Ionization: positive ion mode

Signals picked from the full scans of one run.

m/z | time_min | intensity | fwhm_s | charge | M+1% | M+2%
632.142 | 11.34 | 6.0e1 | 8 | - | - | -
637.145 | 11.34 | 6.0e1 | 6 | - | - | -
601.214 | 11.35 | 8.1e1 | 10 | - | - | -
634.164 | 11.35 | 3.6e1 | 4 | - | - | -
547.311 | 11.35 | 2.7e1 | 3 | - | - | -
597.268 | 11.35 | 2.4e1 | 3 | - | - | -
483.302 | 11.35 | 2.0e1 | 3 | - | - | -
141.960 | 11.36 | 3.8e1 | 7 | - | - | -
243.196 | 11.36 | 1.7e1 | 4 | - | - | -
141.963 | 11.36 | 3.6e1 | 8 | - | - | -
571.192 | 11.36 | 2.0e1 | 3 | - | - | -
337.259 | 11.37 | 7.4e1 | 5 | 1 | 29 | -
286.110 | 11.37 | 1.6e1 | 3 | - | - | -
539.258 | 11.38 | 5.1e1 | 8 | - | - | -
355.259 | 11.38 | 2.7e1 | 4 | - | - | -
1036.504 | 11.38 | 2.2e1 | 6 | - | - | -
532.314 | 11.39 | 6.8e1 | 4 | - | - | -
261.211 | 11.40 | 7.3e1 | 4 | - | - | -
553.233 | 11.40 | 2.5e1 | 5 | - | - | -
511.226 | 11.41 | 3.4e1 | 3 | - | - | -
111.523 | 11.41 | 2.1e1 | 6 | - | - | -
101.075 | 11.41 | 1.7e1 | 7 | - | - | -
1051.519 | 11.42 | 6.9e1 | 8 | 1 | 65 | -
524.251 | 11.42 | 5.5e1 | 5 | - | - | -
561.340 | 11.42 | 3.2e1 | 5 | - | - | -
110.019 | 11.42 | 2.7e1 | 10 | - | - | -
559.139 | 11.42 | 3.5e1 | 4 | - | - | -
701.312 | 11.42 | 3.3e1 | 8 | - | - | -
143.961 | 11.42 | 2.3e1 | 4 | - | - | -
461.263 | 11.42 | 2.0e1 | 3 | - | - | -
263.225 | 11.42 | 1.7e1 | 4 | - | - | -
275.191 | 11.43 | 2.9e1 | 4 | - | - | -
460.251 | 11.44 | 6.3e1 | 10 | - | - | -
482.288 | 11.45 | 6.9e1 | 5 | - | - | -
984.460 | 11.45 | 6.7e1 | 3 | - | - | -
506.214 | 11.45 | 3.1e1 | 5 | - | - | -
293.195 | 11.45 | 2.3e1 | 5 | - | - | -
229.041 | 11.46 | 2.8e1 | 5 | - | - | -
619.206 | 11.46 | 2.3e1 | 4 | - | - | -
368.294 | 11.46 | 1.9e1 | 11 | - | - | -
259.201 | 11.47 | 5.3e1 | 4 | - | - | -
562.161 | 11.47 | 1.6e1 | 5 | - | - | -
558.124 | 11.47 | 4.6e1 | 4 | - | - | -
955.496 | 11.47 | 2.8e1 | 5 | - | - | -
1067.354 | 11.48 | 2.2e1 | 6 | - | - | -
112.519 | 11.48 | 1.5e1 | 11 | - | - | -
561.140 | 11.49 | 4.9e1 | 6 | - | - | -
997.539 | 11.49 | 4.3e1 | 8 | - | - | -
1025.496 | 11.49 | 3.4e1 | 5 | - | - | -
287.612 | 11.49 | 2.9e1 | 3 | - | - | -
139.989 | 11.49 | 2.8e1 | 6 | - | - | -
241.184 | 11.49 | 2.2e1 | 4 | - | - | -
467.091 | 11.49 | 1.8e1 | 5 | - | - | -
452.213 | 11.50 | 8.6e1 | 10 | - | - | -
984.474 | 11.50 | 8.5e1 | 6 | - | - | -
505.217 | 11.50 | 7.2e1 | 8 | - | - | -
955.484 | 11.50 | 2.6e1 | 3 | - | - | -
155.008 | 11.50 | 2.4e1 | 4 | - | - | -
535.186 | 11.50 | 1.7e1 | 4 | - | - | -
1011.435 | 11.51 | 5.9e1 | 3 | 1 | 50 | -
259.196 | 11.51 | 4.8e1 | 8 | - | - | -
1024.479 | 11.51 | 4.6e1 | 4 | - | - | -
508.245 | 11.51 | 4.2e1 | 6 | - | - | -
1014.447 | 11.51 | 2.5e1 | 6 | - | - | -
998.519 | 11.51 | 2.5e1 | 6 | - | - | -
300.970 | 11.51 | 1.8e1 | 6 | - | - | -
558.134 | 11.52 | 3.7e1 | 11 | - | - | -
534.171 | 11.52 | 2.2e1 | 4 | - | - | -
489.223 | 11.53 | 8.2e1 | 11 | - | - | -
1057.536 | 11.53 | 7.2e1 | 5 | - | - | -
530.216 | 11.53 | 2.8e1 | 5 | - | - | -
540.712 | 11.53 | 2.3e1 | 4 | - | - | -
521.926 | 11.53 | 2.0e1 | 4 | - | - | -
1075.410 | 11.54 | 3.0e1 | 3 | - | - | -
538.700 | 11.54 | 2.1e1 | 5 | - | - | -
471.204 | 11.55 | 6.7e1 | 4 | - | - | -
992.514 | 11.55 | 5.9e1 | 5 | - | - | -
553.241 | 11.55 | 3.8e1 | 10 | - | - | -
1078.421 | 11.55 | 2.3e1 | 6 | 1 | 104 | -
494.297 | 11.55 | 1.8e1 | 6 | - | - | -
130.968 | 11.55 | 1.6e1 | 5 | - | - | -
553.228 | 11.56 | 3.9e1 | 5 | - | - | -
574.211 | 11.56 | 2.3e1 | 4 | - | - | -
565.162 | 11.56 | 1.9e1 | 4 | - | - | -
497.275 | 11.57 | 7.7e1 | 8 | - | - | -
543.251 | 11.57 | 7.0e1 | 5 | - | - | -
511.210 | 11.57 | 4.9e1 | 5 | - | - | -
580.241 | 11.57 | 4.5e1 | 6 | - | - | -
243.205 | 11.57 | 4.3e1 | 6 | - | - | -
143.964 | 11.57 | 1.9e1 | 7 | - | - | -
309.197 | 11.58 | 3.3e1 | 7 | - | - | -
431.168 | 11.58 | 3.1e1 | 6 | - | - | -
546.746 | 11.58 | 3.0e1 | 2 | - | - | -
617.195 | 11.58 | 2.1e1 | 6 | - | - | -
498.271 | 11.58 | 2.0e1 | 8 | - | - | -
1039.569 | 11.58 | 3.2e1 | 7 | - | - | -
453.209 | 11.58 | 2.9e1 | 9 | - | - | -
287.618 | 11.58 | 2.8e1 | 7 | - | - | -
569.195 | 11.59 | 5.2e1 | 8 | - | - | -
547.314 | 11.59 | 4.7e1 | 5 | - | - | -
184.984 | 11.60 | 2.4e1 | 3 | - | - | -
471.188 | 11.61 | 5.2e1 | 5 | - | - | -
286.108 | 11.61 | 2.5e1 | 2 | - | - | -
492.270 | 11.62 | 1.8e1 | 4 | - | - | -
542.253 | 11.63 | 4.0e1 | 4 | - | - | -
571.204 | 11.63 | 3.8e1 | 5 | - | - | -
498.283 | 11.63 | 3.1e1 | 4 | - | - | -
637.144 | 11.63 | 2.6e1 | 4 | - | - | -
515.288 | 11.64 | 4.8e1 | 7 | - | - | -
112.523 | 11.64 | 1.6e1 | 5 | - | - | -
543.240 | 11.64 | 5.0e1 | 4 | - | - | -
158.959 | 11.65 | 4.5e1 | 12 | - | - | -
243.200 | 11.65 | 4.3e1 | 11 | - | - | -
139.987 | 11.65 | 3.0e1 | 4 | - | - | -
309.010 | 11.65 | 1.9e1 | 5 | - | - | -
262.211 | 11.66 | 4.2e1 | 5 | - | - | -
478.267 | 11.68 | 3.0e1 | 10 | - | - | -
650.167 | 11.69 | 1.8e1 | 4 | - | - | -
139.992 | 11.71 | 3.3e1 | 5 | - | - | -
143.960 | 11.71 | 2.5e1 | 5 | - | - | -
130.969 | 11.71 | 1.9e1 | 11 | - | - | -
113.968 | 11.72 | 3.4e1 | 30 | - | - | -
651.175 | 11.74 | 2.7e1 | 5 | - | - | -
113.020 | 11.74 | 1.6e1 | 5 | - | - | -
158.003 | 11.75 | 2.7e1 | 5 | - | - | -
494.292 | 11.77 | 1.7e1 | 4 | - | - | -
454.264 | 11.79 | 4.4e1 | 5 | - | - | -
141.963 | 11.79 | 3.7e1 | 5 | - | - | -
184.985 | 11.79 | 3.1e1 | 6 | - | - | -
113.967 | 11.80 | 3.6e1 | 35 | - | - | -
112.521 | 11.82 | 1.9e1 | 11 | - | - | -
140.994 | 11.82 | 1.7e1 | 5 | - | - | -
454.260 | 11.83 | 4.3e1 | 8 | - | - | -
141.959 | 11.83 | 3.0e1 | 4 | - | - | -
490.230 | 11.85 | 2.5e1 | 10 | - | - | -
253.046 | 11.85 | 2.0e1 | 3 | - | - | -
113.020 | 11.85 | 1.6e1 | 3 | - | - | -
112.019 | 11.86 | 8.4e1 | 92 | - | - | -
110.022 | 11.86 | 2.7e1 | 38 | - | - | -
520.306 | 11.86 | 2.1e1 | 3 | - | - | -
471.219 | 11.86 | 3.7e1 | 5 | - | - | -
261.213 | 11.90 | 4.4e1 | 5 | - | - | -
465.240 | 11.90 | 1.9e1 | 4 | - | - | -
143.961 | 11.91 | 2.9e1 | 4 | - | - | -
115.969 | 11.91 | 2.3e1 | 25 | - | - | -
507.240 | 11.91 | 5.1e1 | 6 | - | - | -
529.208 | 11.91 | 3.7e1 | 8 | - | - | -
487.132 | 11.92 | 2.6e1 | 3 | - | - | -
455.186 | 11.93 | 5.5e1 | 6 | - | - | -
261.210 | 11.93 | 3.8e1 | 3 | - | - | -
158.004 | 11.94 | 2.6e1 | 15 | - | - | -
128.955 | 11.94 | 1.9e1 | 2 | - | - | -
939.414 | 11.95 | 1.6e1 | 5 | - | - | -
489.229 | 11.96 | 8.5e1 | 10 | - | - | -
184.978 | 11.96 | 2.4e1 | 3 | - | - | -
140.990 | 11.96 | 2.2e1 | 10 | - | - | -
471.217 | 11.97 | 2.8e1 | 4 | - | - | -
253.040 | 11.97 | 2.1e1 | 3 | - | - | -
130.970 | 11.97 | 1.8e1 | 8 | - | - | -
110.020 | 11.99 | 2.5e1 | 9 | - | - | -
533.323 | 11.99 | 1.5e1 | 6 | - | - | -
456.205 | 11.99 | 1.5e1 | 4 | - | - | -
139.988 | 12.00 | 4.3e1 | 10 | - | - | -
528.367 | 12.00 | 2.5e1 | 5 | - | - | -
402.276 | 12.01 | 2.8e1 | 5 | - | - | -
331.258 | 12.01 | 1.6e1 | 4 | - | - | -
677.314 | 12.02 | 2.1e1 | 6 | - | - | -
186.964 | 12.02 | 3.3e1 | 11 | - | - | -
357.239 | 12.03 | 6.8e1 | 5 | - | - | -
401.262 | 12.03 | 6.4e1 | 9 | - | - | -
141.960 | 12.03 | 4.3e1 | 6 | - | - | -
380.311 | 12.04 | 4.5e1 | 7 | - | - | -
143.962 | 12.04 | 3.4e1 | 3 | - | - | -
115.967 | 12.04 | 2.3e1 | 5 | - | - | -
440.331 | 12.06 | 2.6e1 | 6 | - | - | -
184.982 | 12.07 | 3.6e1 | 9 | - | - | -
484.356 | 12.07 | 2.6e1 | 9 | - | - | -
445.287 | 12.08 | 4.9e1 | 5 | - | - | -
182.963 | 12.08 | 2.2e1 | 7 | - | - | -
423.304 | 12.08 | 1.9e1 | 8 | - | - | -
357.246 | 12.08 | 6.1e1 | 4 | - | - | -
113.018 | 12.09 | 1.9e1 | 12 | - | - | -
476.237 | 12.09 | 1.7e1 | 5 | - | - | -
158.962 | 12.10 | 4.6e1 | 49 | - | - | -
277.171 | 12.13 | 7.9e1 | 7 | - | - | -
456.268 | 12.13 | 2.8e1 | 8 | - | - | -
480.276 | 12.14 | 4.8e1 | 11 | - | - | -
110.021 | 12.14 | 2.6e1 | 8 | - | - | -
141.967 | 12.15 | 4.2e1 | 4 | - | - | -
598.237 | 12.15 | 2.8e1 | 6 | - | - | -
480.286 | 12.16 | 4.4e1 | 3 | - | - | -
115.967 | 12.16 | 2.5e1 | 10 | - | - | -
337.247 | 12.17 | 2.3e1 | 2 | - | - | -
436.254 | 12.19 | 4.2e1 | 8 | - | - | -
336.251 | 12.19 | 2.3e1 | 4 | - | - | -
597.259 | 12.19 | 3.8e1 | 4 | - | - | -
182.962 | 12.20 | 1.6e1 | 5 | - | - | -
110.024 | 12.22 | 2.3e1 | 5 | - | - | -
433.213 | 12.27 | 5.2e1 | 12 | - | - | -
336.245 | 12.27 | 1.8e1 | 6 | - | - | -
184.981 | 12.29 | 3.9e1 | 8 | - | - | -
130.967 | 12.29 | 1.8e1 | 5 | - | - | -
415.200 | 12.30 | 3.8e1 | 7 | - | - | -
140.995 | 12.30 | 2.1e1 | 8 | - | - | -
145.954 | 12.33 | 1.6e1 | 7 | - | - | -
335.237 | 12.34 | 6.9e1 | 4 | - | - | -
158.002 | 12.34 | 3.1e1 | 27 | - | - | -
113.970 | 12.37 | 2.9e1 | 7 | - | - | -
113.018 | 12.37 | 2.6e1 | 5 | - | - | -
335.244 | 12.38 | 8.1e1 | 5 | - | - | -
241.881 | 12.38 | 1.8e1 | 5 | - | - | -
115.970 | 12.40 | 2.8e1 | 10 | - | - | -
141.988 | 12.41 | 2.3e1 | 5 | - | - | -
336.251 | 12.42 | 2.4e1 | 5 | - | - | -
130.969 | 12.42 | 1.6e1 | 9 | - | - | -
529.213 | 12.43 | 1.6e1 | 8 | - | - | -
471.212 | 12.44 | 1.5e1 | 6 | - | - | -
480.276 | 12.46 | 7.1e1 | 10 | - | - | -
335.239 | 12.46 | 5.9e1 | 5 | - | - | -
433.203 | 12.47 | 2.4e1 | 5 | - | - | -
128.951 | 12.47 | 1.7e1 | 15 | - | - | -
140.998 | 12.48 | 2.9e1 | 19 | - | - | -
149.022 | 12.49 | 1.9e1 | 3 | - | - | -
145.957 | 12.51 | 1.7e1 | 4 | - | - | -
110.021 | 12.52 | 3.1e1 | 26 | - | - | -
149.023 | 12.53 | 3.6e1 | 10 | - | - | -
143.959 | 12.54 | 3.9e1 | 13 | - | - | -
301.128 | 12.56 | 2.4e1 | 6 | - | - | -
101.075 | 12.56 | 1.5e1 | 18 | - | - | -
113.018 | 12.57 | 2.5e1 | 10 | - | - | -
165.982 | 12.59 | 1.7e1 | 9 | - | - | -
145.955 | 12.59 | 1.5e1 | 4 | - | - | -
839.427 | 12.60 | 2.8e1 | 6 | - | - | -
139.990 | 12.63 | 5.4e1 | 4 | - | - | -
546.279 | 12.66 | 2.6e1 | 9 | - | - | -
115.968 | 12.67 | 2.5e1 | 20 | - | - | -
113.020 | 12.67 | 1.9e1 | 6 | - | - | -
524.268 | 12.68 | 2.0e1 | 4 | - | - | -
101.075 | 12.68 | 1.5e1 | 6 | - | - | -
839.419 | 12.70 | 3.2e1 | 11 | - | - | -
140.994 | 12.70 | 3.1e1 | 3 | - | - | -
622.314 | 12.70 | 1.9e1 | 4 | - | - | -
110.022 | 12.72 | 2.9e1 | 38 | - | - | -
111.524 | 12.73 | 3.8e1 | 49 | - | - | -
139.991 | 12.76 | 5.5e1 | 14 | - | - | -
113.017 | 12.76 | 2.5e1 | 4 | - | - | -
241.870 | 12.77 | 1.9e1 | 5 | - | - | -
186.968 | 12.79 | 3.4e1 | 10 | - | - | -
112.520 | 12.79 | 2.6e1 | 29 | - | - | -
182.964 | 12.79 | 2.2e1 | 7 | - | - | -
223.980 | 12.80 | 1.7e1 | 6 | - | - | -
340.341 | 12.81 | 3.9e1 | 9 | - | - | -
140.999 | 12.81 | 2.5e1 | 5 | - | - | -
140.994 | 12.83 | 2.2e1 | 5 | - | - | -
145.952 | 12.84 | 1.7e1 | 7 | - | - | -
510.248 | 12.85 | 3.9e1 | 3 | - | - | -
489.220 | 12.85 | 2.5e1 | 6 | 1 | 44 | -
604.169 | 12.87 | 1.8e1 | 6 | - | - | -
111.523 | 12.88 | 5.1e1 | 28 | - | - | -
563.164 | 12.88 | 2.7e1 | 4 | - | - | -
101.075 | 12.88 | 1.6e1 | 25 | - | - | -
335.244 | 12.89 | 3.9e1 | 9 | - | - | -
839.433 | 12.89 | 2.5e1 | 9 | - | - | -
158.000 | 12.89 | 1.7e1 | 7 | - | - | -
113.968 | 12.90 | 2.5e1 | 6 | - | - | -
113.020 | 12.90 | 2.5e1 | 12 | - | - | -
473.236 | 12.91 | 5.1e1 | 10 | - | - | -
245.873 | 12.91 | 1.6e1 | 5 | - | - | -
140.997 | 12.92 | 2.5e1 | 5 | - | - | -
549.360 | 12.93 | 2.3e1 | 4 | - | - | -
471.217 | 12.93 | 2.1e1 | 5 | - | - | -
491.244 | 12.94 | 5.6e1 | 15 | - | - | -
567.164 | 12.94 | 1.7e1 | 3 | - | - | -
712.418 | 12.95 | 3.0e1 | 4 | - | - | -
565.164 | 12.95 | 4.8e1 | 13 | - | - | -
897.414 | 12.96 | 3.1e1 | 2 | - | - | -
465.694 | 12.96 | 2.9e1 | 3 | - | - | -
492.253 | 12.96 | 2.4e1 | 3 | - | - | -
896.428 | 12.97 | 5.3e1 | 2 | - | - | -
466.182 | 12.97 | 2.6e1 | 4 | - | - | -
588.307 | 12.97 | 1.6e1 | 4 | - | - | -
143.960 | 12.98 | 3.4e1 | 7 | - | - | -
546.292 | 12.99 | 2.5e1 | 9 | - | - | -
223.983 | 13.00 | 1.6e1 | 5 | - | - | -
532.364 | 13.01 | 5.7e1 | 7 | - | - | -
719.289 | 13.01 | 1.5e1 | 7 | - | - | -
184.982 | 13.01 | 4.6e1 | 40 | - | - | -
113.017 | 13.01 | 2.9e1 | 10 | - | - | -
874.437 | 13.02 | 4.6e1 | 5 | - | - | -
340.338 | 13.02 | 4.1e1 | 13 | - | - | -
115.969 | 13.02 | 2.7e1 | 12 | - | - | -
464.177 | 13.02 | 1.8e1 | 4 | - | - | -
271.073 | 13.03 | 1.8e1 | 9 | - | - | -
874.452 | 13.05 | 6.0e1 | 5 | - | - | -
186.973 | 13.05 | 3.6e1 | 4 | - | - | -
533.364 | 13.05 | 2.3e1 | 5 | - | - | -
158.003 | 13.05 | 1.7e1 | 9 | - | - | -
466.191 | 13.06 | 5.0e1 | 5 | 2 | 49 | -
466.683 | 13.06 | 3.3e1 | 6 | - | - | -
545.341 | 13.06 | 3.2e1 | 8 | - | - | -
271.183 | 13.06 | 1.9e1 | 4 | - | - | -
747.366 | 13.06 | 1.8e1 | 5 | - | - | -
892.473 | 13.06 | 1.7e1 | 5 | - | - | -
141.982 | 13.06 | 3.4e1 | 5 | - | - | -
659.309 | 13.07 | 4.9e1 | 12 | - | - | -
335.235 | 13.07 | 4.3e1 | 7 | - | - | -
550.379 | 13.08 | 3.5e1 | 5 | - | - | -
158.962 | 13.08 | 3.0e1 | 17 | - | - | -
926.328 | 13.08 | 2.2e1 | 6 | - | - | -
840.448 | 13.08 | 1.6e1 | 5 | 1 | 44 | -
890.464 | 13.09 | 8.1e1 | 4 | 1 | 50 | -
184.981 | 13.09 | 4.2e1 | 8 | - | - | -
241.881 | 13.09 | 1.7e1 | 6 | - | - | -
143.959 | 13.10 | 4.3e1 | 10 | - | - | -
261.210 | 13.10 | 1.5e1 | 3 | - | - | -
595.267 | 13.11 | 2.8e1 | 5 | - | - | -
141.959 | 13.12 | 2.7e1 | 4 | - | - | -
839.425 | 13.15 | 3.5e1 | 17 | - | - | -
335.140 | 13.15 | 1.8e1 | 5 | - | - | -
100.512 | 13.17 | 5.5e1 | 63 | - | - | -
353.247 | 13.17 | 2.9e1 | 3 | - | - | -
890.460 | 13.17 | 3.9e1 | 3 | - | - | -
874.454 | 13.17 | 3.1e1 | 3 | - | - | -
243.877 | 13.17 | 2.3e1 | 8 | - | - | -
693.396 | 13.17 | 2.1e1 | 5 | - | - | -
186.970 | 13.18 | 2.7e1 | 4 | - | - | -
493.138 | 13.20 | 3.7e1 | 3 | - | - | -
113.969 | 13.20 | 2.4e1 | 10 | - | - | -
591.046 | 13.21 | 1.8e1 | 4 | - | - | -
245.219 | 13.21 | 1.7e1 | 4 | - | - | -
139.990 | 13.22 | 6.5e1 | 6 | - | - | -
143.961 | 13.23 | 4.8e1 | 18 | - | - | -
112.520 | 13.23 | 2.6e1 | 14 | - | - | -
458.213 | 13.23 | 2.3e1 | 4 | - | - | -
223.985 | 13.23 | 2.2e1 | 7 | - | - | -
488.124 | 13.23 | 2.0e1 | 7 | - | - | -
869.416 | 13.23 | 5.7e1 | 6 | - | - | -
158.960 | 13.24 | 2.3e1 | 9 | - | - | -
145.958 | 13.24 | 2.0e1 | 8 | - | - | -
165.984 | 13.25 | 1.7e1 | 4 | - | - | -
137.969 | 13.25 | 1.5e1 | 9 | - | - | -
335.238 | 13.25 | 1.5e1 | 5 | - | - | -
491.136 | 13.27 | 8.2e1 | 6 | - | - | -
418.216 | 13.28 | 5.3e1 | 11 | - | - | -
184.982 | 13.28 | 4.6e1 | 19 | - | - | -
113.017 | 13.28 | 2.7e1 | 16 | - | - | -
418.211 | 13.29 | 3.7e1 | 4 | - | - | -
111.522 | 13.29 | 3.3e1 | 4 | - | - | -
112.517 | 13.30 | 2.6e1 | 10 | - | - | -
458.205 | 13.30 | 2.5e1 | 6 | - | - | -
839.417 | 13.32 | 3.3e1 | 9 | - | - | -
140.998 | 13.32 | 2.8e1 | 7 | - | - | -
489.126 | 13.32 | 1.9e1 | 4 | - | - | -
639.090 | 13.34 | 2.0e1 | 5 | - | - | -
473.256 | 13.34 | 1.9e1 | 4 | - | - | -
145.956 | 13.34 | 1.7e1 | 6 | - | - | -
100.013 | 13.35 | 1.7e1 | 10 | - | - | -
111.523 | 13.36 | 4.0e1 | 9 | - | - | -
973.325 | 13.36 | 2.5e1 | 4 | - | - | -
139.989 | 13.38 | 6.9e1 | 22 | - | - | -
291.596 | 13.38 | 3.0e1 | 5 | - | - | -
112.521 | 13.38 | 2.3e1 | 4 | - | - | -
939.410 | 13.39 | 2.1e1 | 7 | - | - | -
376.303 | 13.39 | 1.9e1 | 3 | - | - | -
507.207 | 13.39 | 3.4e1 | 3 | - | - | -
313.248 | 13.40 | 4.8e1 | 4 | - | - | -
918.431 | 13.40 | 4.6e1 | 8 | - | - | -
457.205 | 13.41 | 3.2e1 | 5 | - | - | -
641.055 | 13.41 | 1.8e1 | 7 | - | - | -
967.454 | 13.44 | 5.6e1 | 4 | - | - | -
973.347 | 13.44 | 3.3e1 | 7 | - | - | -
473.223 | 13.45 | 2.9e1 | 6 | - | - | -
291.099 | 13.45 | 2.7e1 | 8 | - | - | -
113.019 | 13.45 | 2.4e1 | 6 | - | - | -
112.522 | 13.45 | 2.0e1 | 4 | - | - | -
473.232 | 13.45 | 4.4e1 | 4 | - | - | -
538.142 | 13.45 | 3.8e1 | 10 | - | - | -
269.088 | 13.45 | 1.8e1 | 7 | - | - | -
111.124 | 13.45 | 1.6e1 | 5 | - | - | -
528.296 | 13.46 | 4.2e1 | 6 | - | - | -
639.081 | 13.46 | 3.7e1 | 4 | - | - | -
1022.358 | 13.47 | 6.0e1 | 6 | - | - | -
580.164 | 13.47 | 3.1e1 | 6 | - | - | -
113.015 | 13.47 | 2.6e1 | 8 | - | - | -
304.957 | 13.48 | 6.0e1 | 10 | - | - | -
536.143 | 13.48 | 5.3e1 | 8 | - | - | -
449.226 | 13.48 | 3.8e1 | 7 | - | - | -
270.587 | 13.48 | 3.2e1 | 10 | - | - | -
223.984 | 13.48 | 1.6e1 | 3 | - | - | -
300.964 | 13.49 | 3.4e1 | 8 | - | - | -
543.134 | 13.49 | 2.6e1 | 8 | - | - | -
709.146 | 13.49 | 2.2e1 | 4 | - | - | -
1014.406 | 13.49 | 1.9e1 | 2 | - | - | -
607.142 | 13.49 | 1.8e1 | 4 | - | - | -
1045.312 | 13.49 | 1.6e1 | 6 | - | - | -
467.234 | 13.50 | 5.6e1 | 13 | - | - | -
291.593 | 13.50 | 4.2e1 | 7 | - | - | -
712.131 | 13.50 | 2.5e1 | 5 | - | - | -
399.374 | 13.50 | 1.8e1 | 3 | - | - | -
111.121 | 13.50 | 1.6e1 | 3 | - | - | -
